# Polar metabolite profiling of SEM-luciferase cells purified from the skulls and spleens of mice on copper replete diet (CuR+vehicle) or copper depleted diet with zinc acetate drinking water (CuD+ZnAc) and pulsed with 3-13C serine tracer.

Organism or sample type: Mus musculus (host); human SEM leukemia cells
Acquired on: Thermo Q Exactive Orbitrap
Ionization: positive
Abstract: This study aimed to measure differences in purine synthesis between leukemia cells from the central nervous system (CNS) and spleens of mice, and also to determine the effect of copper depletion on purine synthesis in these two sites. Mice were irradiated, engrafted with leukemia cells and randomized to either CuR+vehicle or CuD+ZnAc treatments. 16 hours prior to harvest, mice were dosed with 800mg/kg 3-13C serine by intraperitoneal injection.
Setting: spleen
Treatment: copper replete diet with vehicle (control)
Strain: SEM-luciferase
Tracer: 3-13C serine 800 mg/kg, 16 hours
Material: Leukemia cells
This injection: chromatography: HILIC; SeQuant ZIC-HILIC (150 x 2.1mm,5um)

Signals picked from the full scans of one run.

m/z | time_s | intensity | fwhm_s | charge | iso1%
369.332 | 215 | 3.5e5 | 31 | - | -
370.313 | 215 | 2.1e5 | 50 | - | -
299.150 | 215 | 1.9e5 | 36 | - | -
144.101 | 215 | 1.4e5 | 10 | - | -
246.108 | 215 | 1.3e5 | 21 | - | -
178.158 | 215 | 1.2e5 | 10 | - | -
174.112 | 215 | 1.1e5 | 9 | - | -
150.026 | 216 | 3.0e5 | 79 | - | -
459.041 | 216 | 1.6e5 | 8 | - | -
90.065 | 216 | 1.3e5 | 21 | - | -
143.081 | 217 | 6.3e5 | 17 | - | -
220.104 | 217 | 2.3e5 | 44 | - | -
371.208 | 217 | 1.8e5 | 14 | - | -
403.096 | 217 | 1.8e5 | 26 | - | -
73.076 | 218 | 7.4e5 | 5 | - | -
166.078 | 218 | 5.0e5 | 10 | - | -
537.158 | 218 | 2.0e5 | 23 | - | -
326.994 | 218 | 1.8e5 | 38 | - | -
112.095 | 218 | 1.6e5 | 10 | - | -
203.110 | 218 | 1.5e5 | 30 | - | -
199.143 | 218 | 1.3e5 | 11 | - | -
421.937 | 218 | 1.2e5 | 13 | - | -
242.153 | 220 | 1.7e5 | 30 | - | -
131.085 | 220 | 1.7e5 | 22 | - | -
228.228 | 220 | 1.6e5 | 23 | - | -
297.231 | 221 | 1.9e5 | 61 | - | -
327.187 | 221 | 1.7e5 | 19 | - | -
483.378 | 221 | 1.3e5 | 23 | - | -
502.213 | 221 | 1.3e5 | 24 | - | -
94.045 | 221 | 1.3e5 | 14 | - | -
137.065 | 222 | 3.6e5 | 21 | - | -
163.075 | 222 | 1.0e5 | 7 | - | -
593.996 | 223 | 4.5e5 | 17 | - | -
120.075 | 223 | 3.2e5 | 11 | - | -
220.129 | 223 | 1.7e5 | 22 | - | -
728.524 | 223 | 1.6e5 | 9 | - | -
114.110 | 223 | 1.2e5 | 9 | - | -
87.175 | 223 | 1.0e5 | 33 | - | -
253.098 | 224 | 1.2e6 | 182 | - | -
136.039 | 224 | 3.2e5 | 119 | - | -
246.128 | 224 | 2.2e5 | 24 | - | -
831.878 | 224 | 2.0e5 | 23 | - | -
227.136 | 224 | 1.8e5 | 19 | - | -
414.206 | 224 | 1.5e5 | 9 | - | -
158.164 | 224 | 1.5e5 | 19 | - | -
350.141 | 224 | 1.3e5 | 7 | - | -
210.183 | 224 | 1.2e5 | 14 | - | -
158.117 | 225 | 1.9e5 | 39 | - | -
384.291 | 225 | 1.4e5 | 7 | - | -
192.138 | 225 | 1.4e5 | 16 | - | -
299.247 | 225 | 1.0e5 | 8 | - | -
149.059 | 226 | 8.3e5 | 29 | 1 | 13
131.049 | 226 | 4.1e5 | 22 | - | -
347.092 | 226 | 1.8e5 | 20 | - | -
171.102 | 226 | 1.6e5 | 18 | - | -
111.055 | 226 | 1.5e5 | 29 | - | -
297.123 | 226 | 1.5e5 | 38 | - | -
419.090 | 226 | 1.4e5 | 16 | - | -
721.560 | 226 | 1.2e5 | 28 | - | -
86.950 | 226 | 1.0e5 | 30 | - | -
128.101 | 228 | 7.7e5 | 26 | - | -
190.085 | 228 | 6.8e5 | 29 | 1 | 17
334.099 | 228 | 5.6e5 | 18 | - | -
562.024 | 228 | 3.4e5 | 23 | - | -
283.069 | 228 | 2.3e5 | 23 | - | -
107.049 | 228 | 2.3e5 | 24 | - | -
226.079 | 228 | 2.1e5 | 15 | - | -
90.065 | 228 | 1.1e5 | 30 | - | -
111.081 | 229 | 6.4e5 | 26 | - | -
165.017 | 229 | 1.8e5 | 46 | - | -
77.038 | 229 | 1.7e5 | 23 | - | -
421.313 | 229 | 1.5e5 | 6 | - | -
256.169 | 229 | 1.4e5 | 15 | - | -
445.151 | 229 | 1.4e5 | 8 | - | -
156.101 | 229 | 1.1e5 | 13 | - | -
126.100 | 230 | 1.2e6 | 26 | - | -
120.085 | 230 | 4.0e5 | 21 | - | -
207.111 | 230 | 3.4e5 | 23 | - | -
158.089 | 230 | 1.7e5 | 26 | - | -
166.028 | 230 | 1.6e5 | 16 | - | -
271.037 | 230 | 1.4e5 | 18 | - | -
793.525 | 230 | 1.4e5 | 15 | - | -
166.073 | 230 | 1.3e5 | 13 | - | -
196.096 | 230 | 1.3e5 | 29 | - | -
289.062 | 230 | 1.2e5 | 14 | - | -
166.079 | 231 | 4.4e5 | 26 | - | -
168.089 | 231 | 3.1e5 | 22 | - | -
311.025 | 231 | 1.7e5 | 18 | - | -
199.116 | 231 | 1.4e5 | 10 | - | -
454.108 | 232 | 3.3e5 | 19 | - | -
91.054 | 232 | 2.2e5 | 30 | - | -
121.077 | 232 | 2.1e5 | 29 | - | -
240.191 | 232 | 1.3e5 | 32 | - | -
204.085 | 232 | 1.2e5 | 10 | - | -
119.072 | 232 | 1.1e5 | 7 | - | -
814.655 | 232 | 1.1e5 | 14 | - | -
563.028 | 232 | 1.0e5 | 11 | - | -
144.080 | 233 | 6.3e5 | 25 | - | -
167.083 | 233 | 3.1e5 | 25 | - | -
122.087 | 233 | 2.0e5 | 32 | - | -
104.057 | 233 | 1.7e5 | 22 | - | -
810.025 | 233 | 1.6e5 | 21 | - | -
166.144 | 233 | 1.4e5 | 16 | - | -
120.116 | 233 | 1.1e5 | 21 | - | -
120.076 | 235 | 3.3e5 | 22 | - | -
168.093 | 235 | 2.9e5 | 25 | - | -
140.081 | 235 | 2.2e5 | 21 | - | -
152.107 | 235 | 2.0e5 | 31 | - | -
366.986 | 235 | 1.6e5 | 16 | - | -
811.635 | 235 | 1.1e5 | 17 | - | -
123.080 | 235 | 1.0e5 | 11 | - | -
157.133 | 235 | 9.8e4 | 8 | - | -
254.205 | 236 | 1.1e5 | 17 | - | -
368.406 | 236 | 1.1e5 | 7 | - | -
166.073 | 236 | 9.8e4 | 8 | - | -
262.157 | 237 | 5.6e5 | 26 | - | -
354.988 | 237 | 2.5e5 | 15 | - | -
718.504 | 237 | 1.3e5 | 21 | - | -
343.279 | 237 | 1.2e5 | 16 | - | -
165.113 | 237 | 1.1e5 | 9 | - | -
166.029 | 237 | 1.1e5 | 6 | - | -
184.132 | 237 | 1.1e5 | 13 | - | -
414.212 | 238 | 1.7e5 | 22 | - | -
333.286 | 238 | 1.4e5 | 26 | - | -
121.064 | 238 | 1.3e5 | 20 | - | -
84.620 | 238 | 9.1e4 | 24 | - | -
166.093 | 239 | 3.8e5 | 11 | - | -
120.086 | 239 | 2.8e5 | 22 | - | -
424.340 | 239 | 2.0e5 | 68 | - | -
728.525 | 239 | 1.4e5 | 6 | - | -
141.065 | 239 | 1.3e5 | 21 | - | -
439.356 | 239 | 1.0e5 | 7 | - | -
152.070 | 240 | 1.2e5 | 14 | - | -
271.088 | 240 | 1.2e5 | 10 | - | -
748.584 | 240 | 1.1e5 | 7 | - | -
158.165 | 240 | 9.2e4 | 11 | - | -
125.070 | 241 | 6.7e5 | 18 | - | -
120.044 | 241 | 2.9e5 | 16 | - | -
696.404 | 241 | 1.3e5 | 15 | - | -
350.141 | 241 | 1.3e5 | 14 | - | -
104.107 | 241 | 1.2e5 | 29 | - | -
378.150 | 241 | 1.2e5 | 7 | - | -
311.210 | 241 | 1.2e5 | 15 | - | -
258.162 | 241 | 1.0e5 | 7 | - | -
191.142 | 241 | 9.9e4 | 5 | - | -
227.172 | 241 | 8.5e4 | 7 | - | -
137.045 | 243 | 1.0e6 | 6 | - | -
413.946 | 243 | 2.8e5 | 7 | - | -
210.183 | 243 | 1.3e5 | 24 | - | -
472.246 | 243 | 1.3e5 | 7 | - | -
166.097 | 243 | 1.2e5 | 8 | - | -
310.298 | 244 | 3.0e5 | 72 | - | -
217.068 | 245 | 1.4e5 | 21 | - | -
565.328 | 245 | 1.4e5 | 23 | - | -
492.956 | 245 | 1.3e5 | 13 | - | -
131.085 | 245 | 1.1e5 | 9 | - | -
766.540 | 245 | 1.0e5 | 11 | - | -
417.986 | 246 | 3.1e5 | 15 | - | -
295.142 | 246 | 1.6e5 | 42 | - | -
692.372 | 246 | 1.5e5 | 34 | - | -
521.302 | 246 | 1.3e5 | 20 | - | -
296.247 | 246 | 1.0e5 | 6 | - | -
771.576 | 246 | 9.9e4 | 14 | - | -
256.257 | 247 | 3.0e5 | 46 | - | -
163.147 | 247 | 1.4e5 | 7 | - | -
172.096 | 247 | 1.3e5 | 25 | - | -
157.133 | 247 | 1.2e5 | 14 | - | -
261.061 | 247 | 1.1e5 | 13 | - | -
736.399 | 247 | 1.0e5 | 13 | - | -
502.214 | 247 | 1.0e5 | 6 | - | -
658.476 | 248 | 1.4e5 | 15 | - | -
838.600 | 248 | 1.3e5 | 8 | - | -
427.049 | 248 | 1.3e5 | 23 | - | -
123.040 | 248 | 9.1e4 | 9 | - | -
164.073 | 248 | 8.3e4 | 9 | - | -
148.096 | 249 | 3.3e5 | 24 | - | -
201.086 | 249 | 2.0e5 | 44 | - | -
445.151 | 249 | 1.2e5 | 10 | - | -
356.152 | 249 | 1.2e5 | 10 | - | -
112.050 | 251 | 7.1e5 | 20 | - | -
142.062 | 251 | 2.2e5 | 11 | - | -
115.086 | 251 | 1.2e5 | 16 | - | -
433.258 | 251 | 1.2e5 | 11 | - | -
414.021 | 252 | 3.8e5 | 31 | - | -
472.245 | 252 | 1.6e5 | 14 | - | -
204.202 | 252 | 1.2e5 | 5 | - | -
414.006 | 253 | 7.1e5 | 30 | - | -
205.118 | 253 | 3.3e5 | 10 | - | -
340.332 | 253 | 2.3e5 | 79 | - | -
90.217 | 253 | 1.3e5 | 52 | - | -
767.507 | 253 | 1.1e5 | 14 | - | -
380.945 | 254 | 2.4e5 | 56 | - | -
282.269 | 254 | 2.3e5 | 81 | - | -
413.760 | 254 | 1.9e5 | 25 | - | -
496.310 | 254 | 1.3e5 | 18 | - | -
326.994 | 254 | 1.1e5 | 7 | - | -
90.218 | 254 | 1.1e5 | 15 | - | -
748.584 | 254 | 1.1e5 | 7 | - | -
414.013 | 255 | 9.8e5 | 68 | - | -
813.944 | 255 | 7.3e5 | 50 | 1 | 28
90.108 | 255 | 2.8e5 | 65 | - | -
204.042 | 255 | 2.0e5 | 9 | - | -
366.354 | 255 | 1.5e5 | 50 | - | -
228.118 | 255 | 1.5e5 | 13 | - | -
421.312 | 255 | 1.2e5 | 13 | - | -
419.090 | 255 | 1.1e5 | 18 | - | -
213.158 | 255 | 1.1e5 | 17 | - | -
709.458 | 255 | 1.0e5 | 15 | - | -
502.214 | 255 | 9.2e4 | 8 | - | -
85.028 | 256 | 5.5e5 | 14 | - | -
204.100 | 256 | 1.2e5 | 11 | - | -
350.141 | 256 | 1.0e5 | 7 | - | -
144.065 | 257 | 2.6e5 | 31 | - | -
204.198 | 257 | 2.2e5 | 6 | - | -
284.285 | 257 | 2.0e5 | 61 | - | -
206.125 | 259 | 1.1e6 | 28 | - | -
204.131 | 259 | 9.6e5 | 28 | - | -
204.108 | 259 | 4.3e5 | 21 | - | -
132.097 | 259 | 3.4e5 | 26 | - | -
173.128 | 259 | 2.7e5 | 31 | - | -
204.105 | 259 | 2.1e5 | 16 | - | -
94.045 | 259 | 1.5e5 | 25 | - | -
182.080 | 259 | 1.4e5 | 25 | - | -
483.378 | 259 | 1.2e5 | 13 | - | -
150.112 | 259 | 1.2e5 | 11 | - | -
261.061 | 259 | 1.0e5 | 9 | - | -
838.601 | 260 | 1.1e5 | 7 | - | -
138.121 | 261 | 2.6e5 | 32 | - | -
459.948 | 261 | 1.7e5 | 52 | - | -
162.112 | 261 | 1.6e5 | 28 | - | -
156.065 | 261 | 1.6e5 | 13 | - | -
200.183 | 261 | 1.3e5 | 11 | - | -
178.158 | 261 | 1.3e5 | 15 | - | -
136.075 | 261 | 1.2e5 | 14 | - | -
156.101 | 261 | 1.2e5 | 6 | - | -
833.557 | 261 | 9.2e4 | 8 | - | -
89.997 | 262 | 9.4e5 | 64 | - | -
89.995 | 262 | 7.8e5 | 64 | - | -
528.040 | 262 | 7.1e5 | 31 | 1 | 28
205.118 | 262 | 3.7e5 | 13 | - | -
417.974 | 262 | 3.4e5 | 9 | - | -
173.091 | 262 | 3.2e5 | 21 | - | -
396.958 | 262 | 3.1e5 | 10 | - | -
145.049 | 262 | 2.8e5 | 30 | - | -
158.190 | 262 | 2.6e5 | 22 | - | -
90.106 | 262 | 2.1e5 | 85 | - | -
103.500 | 262 | 2.0e5 | 78 | - | -
134.108 | 262 | 1.3e5 | 25 | - | -
168.065 | 262 | 1.2e5 | 14 | - | -
244.148 | 262 | 1.2e5 | 14 | - | -
202.034 | 262 | 1.2e5 | 9 | - | -
202.070 | 263 | 8.6e5 | 17 | - | -
85.028 | 263 | 6.4e5 | 8 | - | -
395.973 | 263 | 2.5e5 | 16 | - | -
414.212 | 263 | 1.8e5 | 11 | - | -
171.076 | 263 | 1.4e5 | 28 | - | -
91.107 | 263 | 1.3e5 | 11 | - | -
135.080 | 263 | 9.4e4 | 7 | - | -
512.383 | 264 | 1.4e5 | 25 | - | -
814.657 | 264 | 1.4e5 | 20 | - | -
750.511 | 264 | 1.2e5 | 24 | - | -
173.132 | 264 | 1.1e5 | 14 | - | -
204.112 | 265 | 9.4e5 | 28 | - | -
209.090 | 265 | 4.1e5 | 23 | - | -
257.071 | 265 | 2.4e5 | 11 | - | -
131.085 | 265 | 1.1e5 | 15 | - | -
144.101 | 267 | 6.9e5 | 36 | - | -
266.081 | 267 | 1.8e5 | 15 | - | -
114.054 | 267 | 1.6e5 | 77 | - | -
146.980 | 268 | 1.0e6 | 61 | - | -
345.071 | 268 | 7.1e5 | 10 | - | -
204.137 | 268 | 2.2e5 | 20 | - | -
203.102 | 268 | 1.9e5 | 9 | - | -
102.091 | 268 | 1.9e5 | 53 | - | -
156.076 | 268 | 1.8e5 | 10 | - | -
167.081 | 268 | 1.7e5 | 8 | - | -
199.983 | 268 | 1.3e5 | 11 | - | -
506.224 | 268 | 1.3e5 | 21 | - | -
254.205 | 268 | 1.2e5 | 11 | - | -
364.971 | 269 | 3.4e5 | 19 | - | -
141.065 | 269 | 2.2e5 | 19 | - | -
142.049 | 269 | 1.8e5 | 22 | - | -
234.144 | 269 | 1.6e5 | 49 | - | -
150.127 | 269 | 1.4e5 | 10 | - | -
271.030 | 269 | 1.4e5 | 14 | - | -
199.143 | 269 | 1.2e5 | 7 | - | -
212.210 | 269 | 1.2e5 | 9 | - | -
139.050 | 269 | 1.1e5 | 8 | - | -
378.150 | 269 | 1.1e5 | 11 | - | -
192.086 | 270 | 4.8e5 | 14 | - | -
168.011 | 270 | 3.7e5 | 25 | - | -
205.118 | 270 | 3.3e5 | 15 | - | -
204.041 | 270 | 1.6e5 | 10 | - | -
347.061 | 270 | 1.2e5 | 11 | - | -
230.170 | 270 | 1.2e5 | 19 | - | -
330.046 | 271 | 7.4e5 | 10 | - | -
398.955 | 271 | 5.6e5 | 13 | - | -
134.106 | 271 | 2.9e5 | 40 | - | -
496.310 | 271 | 2.2e5 | 6 | - | -
350.994 | 271 | 2.1e5 | 22 | - | -
127.015 | 271 | 1.8e5 | 8 | - | -
98.984 | 271 | 1.3e5 | 14 | - | -
76.075 | 272 | 1.2e6 | 19 | - | -
301.037 | 272 | 9.8e5 | 17 | - | -
217.094 | 272 | 2.8e5 | 14 | - | -
227.100 | 272 | 1.9e5 | 50 | - | -
356.263 | 272 | 1.6e5 | 32 | - | -
696.404 | 272 | 1.5e5 | 11 | - | -
334.099 | 272 | 1.3e5 | 9 | - | -
326.994 | 272 | 1.1e5 | 14 | - | -
520.299 | 274 | 7.7e5 | 11 | - | -
477.921 | 274 | 3.7e5 | 15 | - | -
207.016 | 274 | 2.5e5 | 18 | - | -
332.133 | 274 | 2.0e5 | 10 | - | -
283.181 | 274 | 1.9e5 | 25 | - | -
524.338 | 274 | 1.8e5 | 16 | - | -
214.142 | 274 | 1.6e5 | 15 | - | -
609.354 | 274 | 1.5e5 | 19 | - | -
90.657 | 274 | 1.4e5 | 14 | - | -
736.400 | 274 | 1.3e5 | 8 | - | -
186.112 | 274 | 1.2e5 | 23 | - | -
811.635 | 274 | 1.2e5 | 11 | - | -
817.902 | 275 | 8.9e5 | 38 | - | -
138.115 | 275 | 8.7e5 | 38 | - | -
560.013 | 275 | 8.0e5 | 16 | - | -
564.325 | 275 | 7.0e5 | 15 | - | -
195.122 | 275 | 6.1e5 | 40 | - | -
118.077 | 275 | 6.0e5 | 18 | - | -
830.877 | 275 | 5.3e5 | 23 | 1 | 36
177.057 | 275 | 5.0e5 | 16 | - | -
193.154 | 275 | 4.9e5 | 13 | - | -
132.107 | 275 | 4.1e5 | 36 | - | -
466.878 | 275 | 4.0e5 | 19 | - | -
132.096 | 275 | 3.6e5 | 36 | - | -
90.546 | 275 | 3.5e5 | 45 | - | -
648.345 | 275 | 3.2e5 | 8 | - | -
560.294 | 275 | 3.0e5 | 15 | - | -
319.007 | 275 | 3.0e5 | 16 | - | -
770.572 | 275 | 2.4e5 | 17 | - | -
161.037 | 275 | 2.1e5 | 36 | - | -
193.001 | 275 | 2.0e5 | 9 | - | -
381.152 | 275 | 2.0e5 | 24 | - | -
421.313 | 275 | 1.8e5 | 15 | - | -
72.081 | 275 | 1.5e5 | 24 | - | -
98.071 | 276 | 1.1e6 | 11 | - | -
194.084 | 276 | 9.5e5 | 17 | - | -
218.136 | 276 | 6.3e5 | 19 | - | -
85.076 | 276 | 5.4e5 | 10 | - | -
567.029 | 276 | 3.6e5 | 7 | - | -
604.319 | 276 | 3.0e5 | 16 | - | -
461.181 | 276 | 2.2e5 | 48 | - | -
658.476 | 276 | 2.2e5 | 24 | - | -
202.034 | 276 | 2.0e5 | 22 | - | -
91.713 | 276 | 1.7e5 | 87 | - | -
143.081 | 276 | 1.6e5 | 16 | - | -
200.127 | 276 | 1.3e5 | 10 | - | -
432.255 | 277 | 6.6e5 | 16 | - | -
652.378 | 277 | 3.2e5 | 11 | - | -
135.101 | 277 | 2.0e5 | 10 | - | -
445.309 | 277 | 1.6e5 | 13 | - | -
90.658 | 277 | 1.6e5 | 22 | - | -
212.210 | 277 | 1.5e5 | 9 | - | -
228.228 | 277 | 1.2e5 | 16 | - | -
118.052 | 278 | 9.2e5 | 14 | - | -
476.277 | 278 | 7.7e5 | 15 | - | -
845.411 | 278 | 4.6e5 | 44 | - | -
249.147 | 278 | 4.1e5 | 16 | - | -
818.900 | 278 | 4.0e5 | 23 | - | -
852.861 | 278 | 3.7e5 | 17 | - | -
284.322 | 278 | 3.3e5 | 34 | - | -
472.246 | 278 | 3.2e5 | 9 | - | -
133.098 | 278 | 2.6e5 | 38 | - | -
561.015 | 278 | 2.5e5 | 17 | - | -
565.328 | 278 | 2.5e5 | 17 | - | -
535.058 | 278 | 2.1e5 | 36 | - | -
413.119 | 278 | 2.0e5 | 19 | - | -
794.517 | 278 | 1.9e5 | 11 | - | -
832.875 | 278 | 1.8e5 | 16 | - | -
420.296 | 278 | 1.6e5 | 67 | - | -
112.086 | 279 | 1.2e6 | 6 | - | -
73.076 | 279 | 1.1e6 | 5 | - | -
388.235 | 279 | 6.7e5 | 17 | 1 | 18
137.082 | 279 | 4.9e5 | 13 | - | -
269.080 | 279 | 4.6e5 | 17 | - | -
140.081 | 279 | 4.4e5 | 15 | - | -
122.071 | 279 | 4.3e5 | 23 | - | -
354.971 | 279 | 3.6e5 | 152 | - | -
264.072 | 279 | 3.5e5 | 19 | - | -
745.524 | 279 | 3.1e5 | 23 | - | -
151.096 | 279 | 2.6e5 | 14 | - | -
115.086 | 279 | 2.6e5 | 16 | - | -
246.063 | 279 | 2.3e5 | 17 | - | -
285.049 | 279 | 2.2e5 | 9 | - | -
368.406 | 279 | 2.1e5 | 37 | - | -
112.075 | 279 | 2.1e5 | 38 | - | -
195.087 | 279 | 1.9e5 | 14 | - | -
90.055 | 279 | 1.3e5 | 29 | - | -
838.884 | 280 | 2.9e5 | 28 | - | -
614.450 | 280 | 2.3e5 | 22 | - | -
433.258 | 280 | 2.1e5 | 13 | - | -
